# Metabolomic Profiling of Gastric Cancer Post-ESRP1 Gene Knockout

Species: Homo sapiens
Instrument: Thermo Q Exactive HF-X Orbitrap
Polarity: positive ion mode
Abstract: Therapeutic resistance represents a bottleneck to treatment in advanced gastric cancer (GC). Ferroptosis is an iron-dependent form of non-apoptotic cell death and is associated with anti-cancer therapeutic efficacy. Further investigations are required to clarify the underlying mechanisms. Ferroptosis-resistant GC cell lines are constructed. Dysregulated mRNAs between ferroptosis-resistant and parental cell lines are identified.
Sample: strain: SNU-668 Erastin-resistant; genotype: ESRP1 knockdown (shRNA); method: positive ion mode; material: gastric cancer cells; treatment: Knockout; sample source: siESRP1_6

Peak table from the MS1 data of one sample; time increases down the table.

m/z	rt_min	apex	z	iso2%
104.560	5.39	4.1e6	-	-
174.185	5.39	1.4e6	-	-
212.096	5.39	8.8e5	-	-
100.025	5.40	1.4e7	-	-
120.081	5.40	3.2e6	-	-
99.029	5.40	1.2e6	-	-
419.261	5.41	9.3e6	-	-
88.113	5.42	1.2e7	-	-
435.235	5.42	1.9e6	-	-
180.045	5.42	1.3e6	-	-
82.014	5.43	1.4e7	-	-
306.263	5.43	2.3e6	-	-
118.035	5.43	1.9e6	-	-
130.017	5.44	5.2e6	-	-
186.044	5.44	1.3e6	-	-
581.815	5.44	1.2e6	-	-
111.550	5.44	8.4e5	-	-
317.189	5.44	7.7e6	1	-
119.055	5.44	2.1e6	-	-
151.000	5.44	8.8e5	-	-
190.101	5.44	7.9e5	-	-
100.025	5.45	1.4e7	-	-
117.991	5.45	2.6e6	-	-
111.012	5.45	1.2e6	-	-
218.983	5.46	1.6e6	-	-
200.973	5.46	9.0e5	-	-
112.566	5.46	8.7e5	-	-
463.287	5.47	8.6e5	-	-
170.057	5.47	8.2e5	-	-
167.013	5.48	2.1e6	-	-
151.028	5.48	1.3e6	-	-
82.524	5.48	8.5e5	-	-
263.028	5.50	9.4e5	-	-
298.222	5.51	7.8e5	-	-
82.014	5.51	1.4e7	-	-
129.020	5.51	4.5e6	-	-
84.096	5.51	2.6e6	-	-
170.063	5.51	2.0e6	-	-
119.988	5.51	1.2e6	-	-
114.074	5.52	7.1e6	-	-
84.079	5.53	2.9e6	-	-
88.113	5.54	1.4e7	-	-
275.119	5.54	2.5e6	-	-
84.084	5.54	2.2e6	-	-
151.096	5.54	8.8e5	-	-
184.084	5.54	8.3e5	-	-
74.033	5.54	5.1e6	-	-
84.012	5.54	2.9e6	-	-
91.045	5.54	2.6e6	-	-
147.050	5.55	9.4e6	-	-
91.543	5.55	6.2e6	-	-
163.039	5.55	5.1e6	1	-
141.113	5.55	9.2e5	-	-
170.047	5.57	8.2e5	-	-
117.040	5.58	2.1e6	-	-
88.113	5.58	1.4e7	-	-
309.974	5.58	9.7e5	-	-
299.945	5.58	8.2e5	-	-
140.056	5.60	5.8e6	-	-
612.267	5.60	5.4e6	2	-
83.036	5.60	1.6e6	-	-
100.025	5.61	1.3e7	-	-
596.587	5.61	1.2e6	3	-
108.081	5.61	1.2e6	-	-
82.551	5.61	1.1e6	-	-
82.535	5.61	1.0e6	-	-
623.252	5.61	2.4e6	2	-
153.039	5.61	2.1e6	-	-
149.048	5.61	1.4e6	-	-
92.542	5.61	1.1e6	-	-
151.028	5.61	1.1e6	-	-
209.081	5.62	7.9e5	-	-
241.999	5.65	5.2e6	1	25
129.040	5.65	5.0e6	-	-
223.989	5.65	2.9e6	-	-
168.050	5.65	2.4e6	-	-
301.140	5.65	1.1e6	-	-
86.060	5.65	8.7e5	-	-
130.522	5.65	7.7e5	-	-
112.006	5.65	4.4e6	-	-
303.077	5.65	4.3e6	-	-
262.031	5.65	9.4e5	-	-
188.077	5.66	6.4e6	-	-
171.070	5.66	3.6e6	-	-
231.971	5.66	1.7e6	-	-
251.001	5.66	1.1e6	-	-
329.004	5.66	1.1e6	-	-
104.061	5.67	3.9e6	-	-
261.030	5.67	3.0e6	-	-
102.553	5.67	2.2e6	-	-
187.081	5.67	1.3e6	-	-
224.990	5.67	8.0e5	-	-
141.051	5.68	4.8e6	-	-
139.527	5.68	2.0e6	-	-
243.020	5.68	1.1e6	-	-
74.033	5.68	4.9e6	-	-
178.048	5.68	2.6e6	-	-
83.015	5.68	2.2e6	-	-
154.036	5.68	1.4e6	-	-
305.074	5.68	1.2e6	-	-
170.075	5.68	1.1e6	-	-
89.507	5.68	1.0e6	-	-
179.113	5.68	8.3e5	-	-
274.017	5.69	6.8e6	-	-
191.094	5.69	3.1e6	-	-
331.216	5.69	2.7e6	1	-
146.030	5.69	2.2e6	-	-
207.108	5.69	1.3e6	-	-
772.198	5.69	8.4e5	-	-
148.097	5.69	8.4e5	-	-
254.986	5.70	4.4e6	-	-
111.010	5.70	4.0e6	-	-
124.044	5.70	2.4e6	-	-
304.078	5.70	1.4e6	-	-
100.025	5.71	1.3e7	-	-
83.039	5.71	7.9e6	-	-
190.098	5.71	2.2e6	-	-
284.046	5.72	1.2e7	1	29
169.046	5.72	5.4e6	-	-
976.729	5.72	1.1e6	-	-
267.983	5.72	1.1e6	-	-
233.968	5.72	9.5e5	-	-
225.986	5.72	9.4e5	-	-
294.049	5.72	8.9e5	-	-
265.015	5.72	7.8e6	1	26
104.560	5.72	5.4e6	-	-
159.017	5.72	2.8e6	-	-
115.012	5.72	1.5e6	-	-
88.022	5.72	1.2e6	-	-
189.078	5.72	9.8e5	-	-
113.108	5.72	8.7e5	-	-
202.065	5.73	1.2e6	-	-
158.066	5.73	7.7e5	-	-
218.121	5.74	1.9e6	-	-
292.180	5.75	2.2e6	-	-
221.138	5.75	8.5e5	-	-
177.112	5.75	1.3e6	-	-
637.391	5.75	1.3e6	-	-
167.993	5.77	1.9e6	-	-
345.237	5.78	6.1e6	1	-
969.779	5.79	1.0e6	-	-
389.250	5.79	8.4e5	-	-
82.014	5.80	1.2e7	-	-
239.149	5.80	2.4e6	2	-
275.018	5.80	1.9e6	-	-
285.017	5.80	1.3e6	-	-
161.014	5.80	1.3e6	-	-
277.016	5.80	1.1e6	-	-
331.204	5.81	5.0e6	-	-
74.033	5.82	4.7e6	-	-
295.045	5.82	1.5e6	-	-
151.001	5.82	1.1e6	-	-
143.048	5.82	7.7e5	-	-
455.320	5.83	5.5e6	1	-
143.072	5.83	4.4e6	-	-
453.342	5.83	2.6e6	-	-
152.032	5.83	1.2e6	-	-
170.057	5.83	9.4e5	-	-
223.092	5.83	9.1e5	-	-
74.531	5.83	6.6e6	-	-
293.048	5.83	2.5e6	-	-
170.063	5.83	2.1e6	-	-
232.121	5.83	1.5e6	-	-
139.028	5.83	1.1e6	-	-
194.059	5.83	9.4e5	-	-
157.058	5.84	4.3e6	-	-
112.566	5.84	1.0e6	-	-
189.078	5.84	9.3e5	-	-
170.107	5.84	8.5e5	-	-
230.123	5.85	8.1e6	-	-
144.069	5.85	4.8e6	-	-
216.159	5.85	3.2e6	-	-
162.034	5.85	2.6e6	-	-
84.096	5.85	2.5e6	-	-
84.068	5.85	2.4e6	-	-
212.093	5.85	1.6e6	-	-
221.159	5.85	1.3e6	-	-
190.074	5.85	1.1e6	-	-
299.175	5.85	1.0e6	-	-
291.007	5.85	8.5e5	-	-
170.075	5.85	8.0e5	-	-
141.006	5.86	9.7e6	1	46
140.056	5.86	7.9e6	-	-
74.033	5.86	4.9e6	-	-
276.014	5.86	4.3e6	-	-
168.025	5.86	3.7e6	-	-
161.102	5.86	3.5e6	-	-
104.061	5.86	3.5e6	-	-
256.984	5.86	2.7e6	-	-
159.086	5.86	2.6e6	-	-
244.958	5.86	2.0e6	-	-
172.070	5.86	2.0e6	-	-
184.118	5.86	1.6e6	-	-
255.987	5.86	1.4e6	-	-
249.155	5.86	1.3e6	-	-
140.025	5.86	1.2e6	-	-
203.129	5.86	1.1e6	-	-
100.050	5.86	1.1e6	-	-
162.079	5.86	1.0e6	-	-
217.116	5.86	1.0e6	-	-
171.043	5.86	1.0e6	-	-
114.559	5.86	9.8e5	-	-
278.012	5.86	9.5e5	-	-
82.524	5.86	9.0e5	-	-
157.071	5.86	8.7e5	-	-
266.987	5.86	8.4e5	-	-
179.068	5.86	7.8e5	-	-
160.082	5.86	4.9e6	-	-
415.309	5.86	4.1e6	-	-
263.988	5.86	3.6e6	1	-
301.036	5.86	1.4e6	-	-
118.035	5.86	9.2e5	-	-
436.238	5.86	8.8e5	-	-
98.985	5.86	8.2e5	-	-
165.068	5.86	7.7e5	-	-
341.222	5.87	2.7e6	-	-
222.092	5.87	2.4e6	-	-
104.063	5.87	2.4e6	-	-
170.024	5.87	1.1e6	-	-
494.280	5.87	1.1e6	-	-
92.542	5.87	9.5e5	-	-
454.346	5.87	8.0e5	-	-
160.037	5.88	6.3e6	1	-
182.033	5.88	6.1e6	-	-
103.051	5.88	3.8e6	-	-
185.095	5.88	2.3e6	-	-
143.075	5.88	1.8e6	-	-
227.125	5.88	1.5e6	-	-
283.019	5.88	1.4e6	-	-
97.001	5.88	1.2e6	-	-
329.005	5.88	8.6e5	-	-
201.064	5.89	1.1e7	-	-
202.129	5.89	8.6e6	-	-
138.027	5.89	6.6e6	-	-
192.062	5.89	4.4e6	-	-
95.546	5.89	2.9e6	-	-
200.113	5.89	2.6e6	-	-
213.090	5.89	2.2e6	-	-
198.085	5.89	1.9e6	-	-
181.082	5.89	1.5e6	-	-
231.125	5.89	1.2e6	-	-
425.224	5.89	1.1e6	-	-
205.143	5.89	9.0e5	-	-
158.066	5.89	8.8e5	-	-
185.115	5.89	8.6e5	-	-
94.547	5.90	1.3e7	-	-
83.086	5.90	6.7e6	-	-
164.067	5.90	5.9e6	-	-
220.095	5.90	5.1e6	-	-
265.986	5.90	3.1e6	-	-
94.544	5.90	2.9e6	-	-
184.030	5.90	2.7e6	-	-
275.119	5.90	2.1e6	-	-
94.028	5.90	1.6e6	-	-
319.274	5.90	1.1e6	-	-
204.126	5.90	1.4e6	-	-
130.074	5.90	1.2e6	-	-
113.076	5.90	9.8e5	-	-
479.308	5.90	8.9e5	-	-
269.201	5.91	7.0e6	1	-
171.149	5.91	1.9e6	-	-
268.169	5.91	1.9e6	-	-
267.185	5.91	1.5e6	-	-
228.083	5.91	1.4e6	-	-
185.107	5.91	1.3e6	-	-
141.113	5.91	1.2e6	-	-
513.362	5.92	4.2e6	1	-
334.295	5.92	3.9e6	-	-
184.099	5.92	3.6e6	-	-
74.033	5.92	3.6e6	-	-
246.955	5.92	2.0e6	-	-
268.193	5.92	1.9e6	-	-
210.128	5.92	1.7e6	-	-
442.336	5.92	1.6e6	-	-
94.065	5.92	1.5e6	-	-
398.205	5.92	1.2e6	-	-
209.052	5.92	1.0e6	-	-
551.318	5.93	2.5e6	1	-
357.220	5.93	1.9e6	-	-
244.227	5.93	1.4e6	-	-
226.216	5.93	8.3e5	-	-
214.180	5.93	1.9e6	-	-
202.216	5.94	2.3e6	-	-
179.054	5.94	1.0e6	-	-
203.061	5.95	4.8e6	-	-
443.232	5.95	2.8e6	-	-
94.029	5.95	1.3e6	-	-
83.540	5.95	1.0e6	-	-
108.081	5.95	8.9e5	-	-
106.087	5.95	8.7e5	-	-
537.350	5.95	8.4e5	-	-
159.117	5.95	7.7e5	-	-
144.138	5.96	6.5e6	-	-
232.136	5.96	4.4e6	-	-
355.095	5.96	2.2e6	2	-
236.031	5.96	2.1e6	-	-
94.049	5.96	1.0e6	-	-
353.116	5.96	1.0e6	-	-
113.108	5.96	1.0e6	-	-
382.153	5.97	2.8e6	-	-
266.173	5.97	1.3e6	-	-
307.096	5.97	1.2e6	-	-
194.155	5.97	1.1e6	-	-
375.609	5.97	9.3e5	-	-
709.189	5.97	9.0e5	-	-
233.110	5.97	8.2e5	-	-
687.214	5.97	1.2e7	1	14
588.431	5.97	1.1e7	1	-
226.180	5.97	3.0e6	-	-
244.190	5.97	2.1e6	-	-
359.236	5.97	1.8e6	-	-
309.126	5.97	1.2e6	-	-
182.154	5.97	1.0e6	-	-
241.114	5.97	9.2e5	-	-
593.386	5.98	7.2e6	1	-
173.068	5.98	2.0e6	-	-
571.404	5.98	1.3e6	-	-
467.154	5.99	8.0e6	-	-
291.071	5.99	6.8e6	1	-
327.118	5.99	6.6e6	1	-
164.063	5.99	6.5e6	-	-
332.097	5.99	6.3e6	-	-
199.180	5.99	5.8e6	-	-
351.128	5.99	5.0e6	1	-
246.097	5.99	4.9e6	-	-
365.180	5.99	4.6e6	1	-
286.092	5.99	4.3e6	-	-
147.540	5.99	4.1e6	-	-
167.034	5.99	4.0e6	-	-
190.050	5.99	3.0e6	-	-
261.052	5.99	2.8e6	-	-
136.032	5.99	2.7e6	-	-
304.102	5.99	2.5e6	-	-
344.050	5.99	1.4e6	-	-
241.133	5.99	1.4e6	-	-
148.097	5.99	1.4e6	-	-
260.113	5.99	1.2e6	-	-
290.087	5.99	1.0e6	-	-
450.100	5.99	7.8e5	-	-
346.149	6.00	1.4e7	1	12
191.070	6.00	7.4e6	-	-
227.066	6.00	5.6e6	-	-
267.060	6.00	3.9e6	-	-
205.086	6.00	2.7e6	-	-
305.123	6.00	2.0e6	-	-
500.378	6.00	1.7e6	-	-
309.081	6.00	1.4e6	-	-
283.034	6.00	1.2e6	-	-
323.134	6.00	1.2e6	-	-
255.156	6.00	1.1e6	-	-
253.140	6.00	1.0e6	-	-
419.103	6.00	9.8e5	-	-
151.072	6.00	9.5e5	-	-
281.138	6.00	9.3e5	-	-
228.196	6.00	1.1e7	-	-
103.112	6.00	1.0e7	1	-
250.177	6.00	2.9e6	-	-
357.267	6.00	1.3e6	-	-
505.334	6.00	1.2e6	-	-
193.654	6.01	3.5e6	-	-
211.180	6.01	3.1e6	-	-
210.149	6.01	1.7e6	-	-
207.099	6.01	1.1e6	-	-
242.211	6.02	4.4e6	-	-
406.352	6.02	2.9e6	-	-
646.472	6.02	2.6e6	-	-
631.237	6.02	1.9e6	-	-
417.277	6.02	1.9e6	-	-
350.253	6.02	1.7e6	-	-
316.122	6.02	1.5e6	-	-
264.193	6.02	1.1e6	-	-
265.128	6.02	8.5e5	-	-
488.263	6.03	1.4e7	1	-
205.078	6.03	1.3e7	2	-
91.055	6.03	1.1e7	-	-
118.065	6.03	8.8e6	-	-
398.164	6.03	6.7e6	2	-
225.591	6.03	6.3e6	2	-
246.105	6.03	5.4e6	2	-
234.597	6.03	5.1e6	-	-
369.169	6.03	5.0e6	1	-
474.284	6.03	4.8e6	1	-
93.070	6.03	4.6e6	-	-
445.125	6.03	4.5e6	-	-
466.221	6.03	3.4e6	-	-
255.620	6.03	3.4e6	2	-
95.049	6.03	3.2e6	-	-
214.083	6.03	3.1e6	-	-
790.379	6.03	2.7e6	-	-
119.049	6.03	2.6e6	-	-
488.299	6.03	2.5e6	-	-
447.122	6.03	2.5e6	-	-
147.065	6.03	2.0e6	-	-
651.428	6.03	1.9e6	-	-
111.044	6.03	1.7e6	-	-
83.049	6.03	1.6e6	-	-
472.144	6.03	1.6e6	-	-
505.183	6.03	1.5e6	-	-
206.077	6.03	1.5e6	-	-
228.268	6.03	1.5e6	-	-
